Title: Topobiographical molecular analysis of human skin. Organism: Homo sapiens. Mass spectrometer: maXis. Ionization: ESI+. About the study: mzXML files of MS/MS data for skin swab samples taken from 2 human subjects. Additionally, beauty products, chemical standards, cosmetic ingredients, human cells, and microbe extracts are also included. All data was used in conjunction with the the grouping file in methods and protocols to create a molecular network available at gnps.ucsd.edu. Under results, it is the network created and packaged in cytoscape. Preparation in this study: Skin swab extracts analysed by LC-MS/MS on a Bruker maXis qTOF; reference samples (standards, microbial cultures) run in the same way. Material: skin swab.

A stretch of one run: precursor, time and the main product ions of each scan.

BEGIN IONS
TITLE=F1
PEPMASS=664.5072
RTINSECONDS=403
105.030 88
145.084 77
219.219 71
325.198 464
337.102 139
351.250 108
365.136 999
411.270 74
660.509 102
661.509 148
END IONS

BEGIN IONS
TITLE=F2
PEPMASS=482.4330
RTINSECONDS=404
133.086 195
177.113 251
183.210 80
221.140 80
283.175 595
284.178 106
421.356 81
465.379 999
466.381 294
467.381 82
END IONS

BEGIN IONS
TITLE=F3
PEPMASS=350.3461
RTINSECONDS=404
111.116 95
113.134 99
127.146 128
133.086 209
142.940 113
151.096 999
224.064 106
263.208 91
309.140 135
333.301 362
END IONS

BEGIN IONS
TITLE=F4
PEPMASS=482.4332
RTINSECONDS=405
133.086 225
177.111 146
183.210 119
221.139 47
283.176 724
284.179 135
315.288 43
465.378 999
466.382 199
467.388 75
END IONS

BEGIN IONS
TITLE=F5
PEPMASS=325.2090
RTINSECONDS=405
105.073 431
149.131 470
149.155 490
163.149 783
179.148 431
184.167 431
267.275 646
285.283 999
303.291 666
323.273 529
END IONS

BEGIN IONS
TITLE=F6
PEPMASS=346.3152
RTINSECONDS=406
107.084 198
121.099 188
123.116 337
135.116 298
219.210 600
220.213 162
237.221 999
238.225 224
255.233 376
311.258 600
END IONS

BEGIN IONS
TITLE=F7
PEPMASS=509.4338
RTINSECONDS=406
133.084 404
177.112 352
195.124 157
221.131 138
255.236 142
315.292 236
327.204 999
328.209 198
342.237 180
348.241 288
END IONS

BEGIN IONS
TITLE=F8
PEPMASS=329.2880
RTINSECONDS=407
121.102 400
135.117 332
149.060 266
163.147 273
219.211 999
220.213 200
237.221 979
238.226 194
311.260 563
312.261 207
END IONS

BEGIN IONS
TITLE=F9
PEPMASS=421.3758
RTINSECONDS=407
111.114 154
127.149 181
133.085 397
177.112 208
239.149 999
240.157 131
259.156 162
266.203 131
351.250 174
377.334 158
END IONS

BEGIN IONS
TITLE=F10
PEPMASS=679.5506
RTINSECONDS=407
93.068 51
264.180 45
338.103 53
345.232 59
348.242 73
351.250 999
352.250 247
353.262 59
365.136 198
606.385 47
END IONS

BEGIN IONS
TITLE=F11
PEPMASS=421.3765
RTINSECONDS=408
129.016 340
133.085 397
139.003 228
141.162 142
177.111 344
185.078 240
239.149 999
240.154 183
259.155 370
377.327 153
END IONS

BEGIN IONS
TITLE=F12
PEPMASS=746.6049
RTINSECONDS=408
133.086 619
177.113 274
221.141 340
265.164 184
271.261 190
315.288 201
397.243 201
729.539 999
730.549 619
731.550 340
END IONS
